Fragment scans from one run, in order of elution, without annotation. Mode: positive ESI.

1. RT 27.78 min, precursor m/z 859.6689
177.211 : 0.30, 221.230 : 0.38, 265.307 : 0.61, 309.293 : 0.84, 313.349 : 0.70, 353.161 : 0.55
357.342 : 1.00, 397.178 : 0.42, 441.319 : 0.57, 485.364 : 0.56, 635.515 : 0.90, 636.405 : 0.25
771.464 : 0.58, 815.622 : 0.82

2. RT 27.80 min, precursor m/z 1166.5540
385.468 : 0.05, 425.309 : 0.05, 545.680 : 0.04, 587.570 : 0.04, 589.504 : 0.05, 887.909 : 0.06
889.273 : 0.04, 889.908 : 0.06, 903.943 : 0.06, 985.947 : 1.00, 986.995 : 0.50, 988.010 : 0.34
1148.012 : 0.07, 1148.972 : 0.04

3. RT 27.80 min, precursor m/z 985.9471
337.238 : 0.35, 507.656 : 0.30, 517.612 : 0.33, 587.782 : 0.41, 641.632 : 0.28, 655.821 : 0.49
668.755 : 0.25, 735.744 : 0.35, 737.657 : 0.27, 763.766 : 0.38, 793.940 : 0.36, 887.989 : 1.00
889.046 : 0.56, 929.834 : 0.37

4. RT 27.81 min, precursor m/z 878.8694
221.213 : 0.02, 265.245 : 0.03, 309.246 : 0.03, 313.317 : 0.05, 353.264 : 0.03, 357.247 : 0.07
397.360 : 0.03, 441.401 : 0.03, 635.497 : 0.04, 771.703 : 0.02, 859.582 : 1.00, 860.599 : 0.50
861.676 : 0.14, 862.610 : 0.03

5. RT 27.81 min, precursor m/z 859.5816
177.195 : 0.29, 221.110 : 0.33, 265.200 : 0.61, 309.172 : 0.46, 313.379 : 0.57, 353.282 : 0.36
357.349 : 1.00, 397.291 : 0.34, 441.392 : 0.29, 485.337 : 0.40, 635.532 : 0.92, 727.556 : 0.23
771.610 : 0.50, 815.676 : 0.60

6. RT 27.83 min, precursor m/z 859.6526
177.208 : 0.40, 221.169 : 0.54, 265.290 : 0.46, 309.321 : 0.66, 313.228 : 0.88, 353.371 : 0.59
357.149 : 0.72, 397.228 : 0.41, 441.339 : 0.34, 635.376 : 1.00, 727.620 : 0.28, 771.564 : 0.59
815.665 : 0.45, 816.550 : 0.31

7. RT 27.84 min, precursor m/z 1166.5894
357.423 : 0.05, 385.376 : 0.04, 589.491 : 0.04, 613.726 : 0.06, 629.537 : 0.05, 657.631 : 0.04
887.941 : 0.05, 903.942 : 0.07, 985.830 : 1.00, 986.952 : 0.58, 988.049 : 0.22, 1075.903 : 0.05
1147.827 : 0.11, 1148.949 : 0.06

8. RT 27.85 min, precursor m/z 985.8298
397.418 : 0.27, 451.705 : 0.25, 559.660 : 0.29, 627.784 : 0.23, 653.724 : 0.25, 667.745 : 0.25
681.709 : 0.23, 700.349 : 0.25, 723.719 : 0.23, 793.803 : 0.26, 847.694 : 0.28, 887.995 : 1.00
889.387 : 0.47, 890.162 : 0.27

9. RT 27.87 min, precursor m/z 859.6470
177.208 : 0.33, 265.191 : 0.55, 309.334 : 0.56, 313.222 : 0.81, 353.295 : 0.49, 357.246 : 1.00
397.214 : 0.26, 441.315 : 0.37, 485.302 : 0.30, 529.495 : 0.36, 635.526 : 0.78, 683.583 : 0.28
771.500 : 0.52, 815.616 : 0.63

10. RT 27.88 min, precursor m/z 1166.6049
453.318 : 0.06, 613.654 : 0.05, 681.829 : 0.06, 725.786 : 0.05, 861.826 : 0.05, 887.954 : 0.06
889.114 : 0.05, 890.049 : 0.05, 903.805 : 0.09, 985.946 : 1.00, 986.982 : 0.57, 987.878 : 0.17
1147.965 : 0.13, 1148.909 : 0.05

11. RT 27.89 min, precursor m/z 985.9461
213.115 : 0.40, 545.574 : 0.43, 587.621 : 0.42, 605.712 : 0.30, 633.612 : 0.32, 653.603 : 0.40
693.666 : 0.31, 751.352 : 0.30, 835.316 : 0.33, 887.989 : 1.00, 889.007 : 0.96, 903.097 : 0.42
903.970 : 0.80, 904.920 : 0.30

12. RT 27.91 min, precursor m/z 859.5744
177.157 : 0.27, 221.253 : 0.35, 265.243 : 0.53, 309.272 : 0.47, 313.391 : 0.85, 353.223 : 0.55
357.332 : 1.00, 397.422 : 0.49, 441.337 : 0.37, 485.470 : 0.35, 529.417 : 0.29, 635.466 : 0.83
771.664 : 0.84, 815.707 : 0.47

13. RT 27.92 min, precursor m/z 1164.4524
357.386 : 0.05, 681.729 : 0.05, 723.704 : 0.05, 725.760 : 0.05, 885.905 : 0.19, 886.776 : 0.06
889.713 : 0.05, 903.916 : 0.06, 985.913 : 1.00, 1106.131 : 0.05, 1145.014 : 0.08, 1145.923 : 0.07
1147.908 : 0.07, 1161.968 : 0.14

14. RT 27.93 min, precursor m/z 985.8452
243.280 : 0.40, 559.803 : 0.41, 595.618 : 0.41, 599.649 : 0.54, 700.820 : 0.39, 709.793 : 0.48
725.760 : 0.40, 735.920 : 0.38, 749.871 : 0.54, 765.041 : 0.38, 836.972 : 0.70, 887.960 : 1.00
888.858 : 0.50, 904.022 : 0.47

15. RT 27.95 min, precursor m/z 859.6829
221.237 : 0.30, 265.153 : 0.62, 309.238 : 0.49, 313.373 : 0.86, 353.207 : 0.36, 357.299 : 1.00
397.314 : 0.46, 441.447 : 0.35, 485.493 : 0.26, 551.645 : 0.29, 635.544 : 0.67, 771.576 : 0.59
815.694 : 0.46, 816.660 : 0.28

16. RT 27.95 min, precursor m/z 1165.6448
357.265 : 0.03, 613.567 : 0.04, 681.801 : 0.05, 725.800 : 0.03, 793.724 : 0.04, 849.871 : 0.05
887.969 : 0.06, 903.999 : 0.06, 985.950 : 1.00, 987.032 : 0.31, 1075.936 : 0.04, 1147.922 : 0.12
1163.064 : 0.04, 1164.054 : 0.03

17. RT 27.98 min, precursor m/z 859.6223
177.155 : 0.30, 221.178 : 0.36, 265.282 : 0.61, 309.240 : 0.69, 313.208 : 0.87, 353.295 : 0.77
357.166 : 1.00, 397.263 : 0.43, 441.368 : 0.35, 529.512 : 0.51, 635.442 : 0.77, 771.523 : 0.72
815.648 : 0.64, 839.677 : 0.32

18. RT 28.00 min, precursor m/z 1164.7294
613.715 : 0.05, 681.828 : 0.07, 755.796 : 0.09, 885.891 : 0.17, 886.911 : 0.06, 888.059 : 0.10
903.828 : 0.07, 985.948 : 1.00, 1143.713 : 0.06, 1144.855 : 0.05, 1145.968 : 0.08, 1147.962 : 0.11
1161.950 : 0.13, 1163.012 : 0.09

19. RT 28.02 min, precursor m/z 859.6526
177.158 : 0.33, 221.247 : 0.53, 265.233 : 0.48, 309.216 : 0.51, 313.310 : 0.99, 353.338 : 0.35
357.311 : 1.00, 397.370 : 0.43, 441.356 : 0.45, 529.289 : 0.34, 635.535 : 0.78, 771.580 : 0.58
815.649 : 0.67, 839.541 : 0.25

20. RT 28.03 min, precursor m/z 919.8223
397.344 : 0.46, 425.429 : 0.25, 587.838 : 0.42, 589.459 : 0.35, 643.765 : 0.40, 657.931 : 0.33
671.655 : 0.42, 683.826 : 0.28, 697.831 : 0.26, 699.622 : 0.27, 725.471 : 0.24, 821.996 : 1.00
823.720 : 0.54, 837.575 : 0.49

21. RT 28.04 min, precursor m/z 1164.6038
681.886 : 0.07, 755.721 : 0.20, 756.622 : 0.07, 765.801 : 0.07, 885.928 : 0.23, 886.979 : 0.10
887.907 : 0.08, 986.014 : 1.00, 1050.062 : 0.12, 1146.052 : 0.11, 1148.050 : 0.12, 1149.232 : 0.07
1162.046 : 0.14, 1163.020 : 0.08

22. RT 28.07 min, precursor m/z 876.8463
265.275 : 0.04, 309.317 : 0.04, 353.289 : 0.04, 357.324 : 0.06, 397.339 : 0.03, 441.315 : 0.03
635.459 : 0.04, 771.485 : 0.03, 815.428 : 0.03, 857.738 : 0.05, 859.011 : 0.14, 859.678 : 1.00
860.654 : 0.46, 861.688 : 0.04

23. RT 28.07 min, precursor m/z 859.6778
221.186 : 0.27, 265.212 : 0.46, 309.288 : 0.46, 313.386 : 0.77, 353.343 : 0.59, 357.250 : 1.00
397.403 : 0.49, 441.267 : 0.26, 485.440 : 0.33, 529.206 : 0.31, 635.523 : 0.76, 683.661 : 0.20
771.584 : 0.50, 815.771 : 0.25

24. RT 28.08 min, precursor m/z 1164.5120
755.648 : 0.35, 756.666 : 0.12, 885.895 : 0.47, 886.954 : 0.24, 888.077 : 0.14, 985.992 : 1.00
1049.926 : 0.12, 1051.003 : 0.11, 1143.989 : 0.09, 1145.774 : 0.11, 1146.779 : 0.08, 1147.923 : 0.12
1161.791 : 0.10, 1163.009 : 0.12

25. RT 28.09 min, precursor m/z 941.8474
599.709 : 0.02, 735.735 : 0.02, 841.928 : 0.03, 843.092 : 0.06, 844.025 : 0.18, 844.931 : 0.09
922.878 : 0.02, 923.863 : 0.36, 924.962 : 0.21, 939.965 : 1.00

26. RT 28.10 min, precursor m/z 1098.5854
385.351 : 0.03, 453.284 : 0.03, 561.629 : 0.03, 615.649 : 0.05, 629.661 : 0.05, 631.574 : 0.03
699.686 : 0.03, 821.855 : 0.04, 837.906 : 0.03, 917.791 : 0.15, 919.168 : 0.11, 919.793 : 1.00
1027.981 : 0.04, 1081.903 : 0.08

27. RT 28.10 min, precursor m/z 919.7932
423.437 : 0.27, 533.605 : 0.33, 535.578 : 0.27, 599.592 : 0.25, 615.835 : 0.34, 657.680 : 0.37
671.948 : 0.33, 683.717 : 0.40, 697.801 : 0.32, 711.710 : 0.30, 725.669 : 0.33, 821.933 : 1.00
823.756 : 0.36, 837.875 : 0.34

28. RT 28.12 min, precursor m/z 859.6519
177.228 : 0.36, 221.238 : 0.44, 265.199 : 0.55, 309.205 : 0.64, 313.254 : 0.72, 353.288 : 0.49
357.261 : 1.00, 397.397 : 0.50, 441.293 : 0.27, 485.469 : 0.35, 635.440 : 0.90, 771.537 : 0.48
815.622 : 0.50, 839.632 : 0.56

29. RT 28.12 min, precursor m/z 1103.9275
920.934 : 0.01, 922.009 : 0.02, 922.988 : 0.03, 939.891 : 0.12, 941.844 : 1.00, 942.910 : 0.54
943.861 : 0.02

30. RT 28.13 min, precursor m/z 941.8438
327.278 : 0.02, 475.375 : 0.02, 599.536 : 0.02, 735.743 : 0.02, 841.696 : 0.04, 842.681 : 0.03
843.806 : 0.25, 844.916 : 0.11, 921.879 : 0.03, 923.088 : 0.03, 923.931 : 0.40, 924.976 : 0.22
939.826 : 1.00

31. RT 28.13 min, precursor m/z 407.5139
239.253 : 0.01, 360.445 : 1.00, 389.337 : 0.01

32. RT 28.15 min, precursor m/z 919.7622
453.676 : 0.24, 493.597 : 0.25, 521.672 : 0.24, 587.760 : 0.27, 589.608 : 0.25, 613.770 : 0.36
629.690 : 0.21, 655.735 : 0.37, 671.740 : 0.26, 683.749 : 0.21, 819.938 : 0.28, 822.005 : 1.00
823.872 : 0.20, 837.801 : 0.23

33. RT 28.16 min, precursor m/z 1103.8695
921.876 : 0.04, 922.897 : 0.04, 939.880 : 0.16, 941.106 : 0.16, 941.886 : 1.00, 942.851 : 0.58

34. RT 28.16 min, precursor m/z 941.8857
463.401 : 0.01, 531.557 : 0.01, 599.653 : 0.01, 611.706 : 0.01, 667.785 : 0.01, 841.902 : 0.02
843.247 : 0.01, 843.931 : 0.08, 845.054 : 0.03, 921.896 : 0.01, 923.817 : 0.12, 924.850 : 0.08
939.947 : 0.50, 941.880 : 1.00

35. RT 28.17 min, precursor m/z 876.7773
265.188 : 0.05, 309.340 : 0.03, 313.248 : 0.04, 353.375 : 0.04, 357.167 : 0.06, 397.244 : 0.03
441.208 : 0.03, 485.241 : 0.03, 635.440 : 0.05, 839.626 : 0.05, 857.773 : 0.12, 859.595 : 1.00
860.607 : 0.42, 874.687 : 0.03

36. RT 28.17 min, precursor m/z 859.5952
177.215 : 0.29, 221.201 : 0.31, 265.217 : 0.48, 309.242 : 0.52, 313.204 : 0.48, 353.218 : 0.53
357.337 : 1.00, 397.288 : 0.37, 485.469 : 0.33, 635.450 : 0.64, 771.595 : 0.57, 815.640 : 0.82
839.592 : 0.66, 840.777 : 0.34

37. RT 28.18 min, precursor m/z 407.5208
133.167 : 0.35, 177.078 : 0.18, 221.126 : 0.18, 239.285 : 0.42, 257.285 : 0.19, 270.854 : 0.20
273.058 : 0.15, 301.272 : 0.19, 341.172 : 0.21, 387.307 : 0.16, 389.073 : 1.00, 389.958 : 0.20
391.243 : 0.30, 405.432 : 0.46

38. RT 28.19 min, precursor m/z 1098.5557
385.368 : 0.04, 425.447 : 0.04, 589.637 : 0.04, 657.639 : 0.04, 671.588 : 0.04, 699.804 : 0.04
713.808 : 0.05, 725.646 : 0.06, 739.716 : 0.04, 837.690 : 0.04, 917.834 : 0.32, 918.917 : 0.13
919.935 : 1.00, 1082.022 : 0.09

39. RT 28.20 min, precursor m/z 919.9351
411.376 : 0.46, 451.466 : 0.29, 477.506 : 0.37, 561.466 : 0.25, 603.545 : 0.33, 613.676 : 0.31
629.699 : 0.34, 657.714 : 0.46, 669.768 : 0.32, 671.698 : 0.26, 683.978 : 0.27, 819.972 : 0.41
821.798 : 1.00, 917.924 : 0.51

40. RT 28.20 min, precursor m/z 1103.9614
922.018 : 0.02, 922.974 : 0.04, 939.868 : 0.22, 941.148 : 0.20, 941.945 : 1.00, 942.897 : 0.60

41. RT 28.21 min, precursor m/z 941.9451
475.455 : 0.01, 611.553 : 0.01, 735.550 : 0.01, 747.722 : 0.01, 748.813 : 0.01, 841.928 : 0.03
843.080 : 0.03, 843.918 : 0.10, 844.910 : 0.07, 921.996 : 0.02, 923.111 : 0.02, 923.875 : 0.13
924.879 : 0.12, 939.888 : 1.00

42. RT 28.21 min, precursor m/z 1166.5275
657.643 : 0.08, 756.779 : 0.07, 757.741 : 0.07, 886.979 : 0.08, 888.046 : 0.13, 943.802 : 0.07
985.969 : 1.00, 986.975 : 0.47, 987.917 : 0.57, 1052.184 : 0.08, 1057.925 : 0.07, 1147.926 : 0.23
1148.920 : 0.14, 1150.017 : 0.18

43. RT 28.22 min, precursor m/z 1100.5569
385.405 : 0.03, 425.417 : 0.03, 519.599 : 0.03, 521.467 : 0.03, 589.637 : 0.03, 629.571 : 0.03
657.653 : 0.03, 699.784 : 0.03, 837.658 : 0.04, 919.870 : 1.00, 920.862 : 0.46, 939.852 : 0.17
1081.705 : 0.08, 1082.822 : 0.05

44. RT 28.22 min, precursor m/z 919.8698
371.398 : 0.30, 451.518 : 0.35, 535.483 : 0.33, 587.550 : 0.32, 589.929 : 0.33, 601.632 : 0.34
615.658 : 0.48, 629.764 : 0.37, 641.716 : 0.34, 699.672 : 0.29, 725.729 : 0.53, 739.747 : 0.39
821.880 : 1.00, 822.963 : 0.71

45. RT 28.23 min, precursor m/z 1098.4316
453.555 : 0.06, 493.476 : 0.05, 587.758 : 0.05, 589.630 : 0.04, 657.751 : 0.05, 822.057 : 0.05
835.778 : 0.05, 917.957 : 1.00, 918.888 : 0.24, 919.873 : 0.75, 1079.834 : 0.10, 1080.981 : 0.05
1081.909 : 0.07, 1095.844 : 0.06

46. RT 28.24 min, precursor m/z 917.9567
545.581 : 0.25, 587.719 : 0.30, 599.695 : 0.29, 613.914 : 0.23, 627.670 : 0.27, 631.729 : 0.27
655.467 : 0.23, 681.586 : 0.29, 699.787 : 0.28, 819.930 : 1.00, 821.809 : 0.28, 823.831 : 0.33
835.813 : 0.45, 861.747 : 0.22

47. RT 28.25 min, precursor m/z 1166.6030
425.428 : 0.08, 756.864 : 0.11, 757.795 : 0.08, 887.033 : 0.09, 888.039 : 0.12, 889.820 : 0.08
985.955 : 1.00, 986.862 : 0.50, 987.963 : 0.72, 1051.965 : 0.13, 1095.082 : 0.08, 1147.984 : 0.22
1149.072 : 0.18, 1150.036 : 0.17

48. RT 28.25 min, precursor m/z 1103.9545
921.879 : 0.02, 922.864 : 0.03, 939.905 : 0.31, 940.834 : 0.16, 941.858 : 1.00, 942.871 : 0.57
944.027 : 0.02

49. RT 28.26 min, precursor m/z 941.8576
841.820 : 0.02, 842.834 : 0.03, 843.871 : 0.09, 845.039 : 0.03, 921.985 : 0.02, 923.664 : 0.16
924.875 : 0.09, 939.903 : 1.00

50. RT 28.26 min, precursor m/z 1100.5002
425.436 : 0.03, 521.623 : 0.03, 547.666 : 0.03, 561.440 : 0.03, 589.579 : 0.05, 657.763 : 0.03
725.623 : 0.03, 823.910 : 0.03, 837.817 : 0.04, 919.797 : 1.00, 920.838 : 0.37, 939.928 : 0.21
1081.961 : 0.07, 1082.918 : 0.03

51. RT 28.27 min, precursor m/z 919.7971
357.363 : 0.36, 371.400 : 0.34, 427.477 : 0.33, 439.341 : 0.35, 467.231 : 0.37, 575.602 : 0.36
615.795 : 0.37, 627.664 : 0.32, 629.749 : 0.55, 697.945 : 0.51, 699.756 : 0.44, 821.853 : 1.00
822.874 : 0.48, 837.749 : 0.37

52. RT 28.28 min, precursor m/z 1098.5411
385.420 : 0.07, 453.485 : 0.05, 589.628 : 0.06, 657.673 : 0.05, 725.672 : 0.05, 821.831 : 0.06
837.859 : 0.05, 917.881 : 1.00, 918.998 : 0.48, 919.876 : 0.88, 1079.799 : 0.06, 1080.722 : 0.06
1081.802 : 0.07, 1095.959 : 0.06

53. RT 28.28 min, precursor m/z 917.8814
519.630 : 0.39, 587.571 : 0.44, 613.653 : 0.63, 627.740 : 0.35, 671.458 : 0.33, 683.714 : 0.34
695.793 : 0.52, 699.823 : 0.29, 725.725 : 0.49, 741.617 : 0.30, 795.854 : 0.32, 819.951 : 1.00
821.222 : 0.31, 821.919 : 0.40

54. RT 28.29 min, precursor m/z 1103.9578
921.941 : 0.02, 922.900 : 0.03, 939.965 : 0.39, 941.154 : 0.34, 941.942 : 1.00, 942.823 : 0.55

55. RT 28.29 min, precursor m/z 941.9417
611.467 : 0.02, 841.858 : 0.02, 842.831 : 0.03, 843.831 : 0.09, 844.796 : 0.04, 921.759 : 0.02
923.119 : 0.04, 923.962 : 0.10, 924.946 : 0.07, 939.803 : 0.97, 941.941 : 1.00

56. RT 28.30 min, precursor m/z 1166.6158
453.350 : 0.07, 725.558 : 0.08, 756.792 : 0.10, 757.707 : 0.08, 887.945 : 0.08, 985.880 : 1.00
986.941 : 0.55, 988.012 : 0.66, 1051.989 : 0.07, 1093.963 : 0.06, 1147.896 : 0.36, 1148.937 : 0.17
1149.987 : 0.18, 1164.130 : 0.08

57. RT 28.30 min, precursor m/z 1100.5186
385.449 : 0.04, 425.382 : 0.04, 561.520 : 0.04, 589.760 : 0.03, 615.768 : 0.03, 657.447 : 0.03
725.750 : 0.03, 837.839 : 0.04, 918.987 : 0.08, 919.978 : 1.00, 921.008 : 0.35, 939.888 : 0.27
1081.960 : 0.07, 1082.888 : 0.04

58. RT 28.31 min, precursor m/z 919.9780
411.418 : 0.40, 495.301 : 0.42, 505.600 : 0.38, 535.487 : 0.35, 547.496 : 0.43, 589.642 : 0.77
669.734 : 0.49, 671.682 : 0.38, 683.742 : 0.36, 697.517 : 0.34, 699.865 : 0.41, 739.851 : 0.33
821.863 : 1.00, 823.109 : 0.44

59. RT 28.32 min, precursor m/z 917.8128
367.393 : 0.33, 491.687 : 0.46, 545.534 : 0.32, 571.503 : 0.26, 587.614 : 0.30, 611.732 : 0.28
613.755 : 0.34, 695.843 : 0.24, 739.733 : 0.36, 767.745 : 0.25, 793.626 : 0.25, 819.694 : 1.00
835.969 : 0.49, 861.846 : 0.37

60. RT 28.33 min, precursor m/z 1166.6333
756.739 : 0.12, 757.826 : 0.09, 887.913 : 0.08, 985.892 : 1.00, 986.921 : 0.55, 987.871 : 0.50
1051.961 : 0.09, 1057.822 : 0.07, 1076.037 : 0.11, 1094.035 : 0.07, 1095.059 : 0.08, 1147.852 : 0.34
1148.841 : 0.18, 1149.872 : 0.20

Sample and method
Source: Halalkaliarchaeum desulfuricum
MS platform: LTQ XL
Study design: Intact polar lipids of halo(alkali)philic archaea from hypersaline lakes were profiled, one run per strain. The design is a survey of lipid composition across species, with no experimental treatment.
Run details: material: archaeal biomass lipid extract; setting: hypersaline lake isolate
Data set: Lipidome of archaea From Hypersaline Lakes2
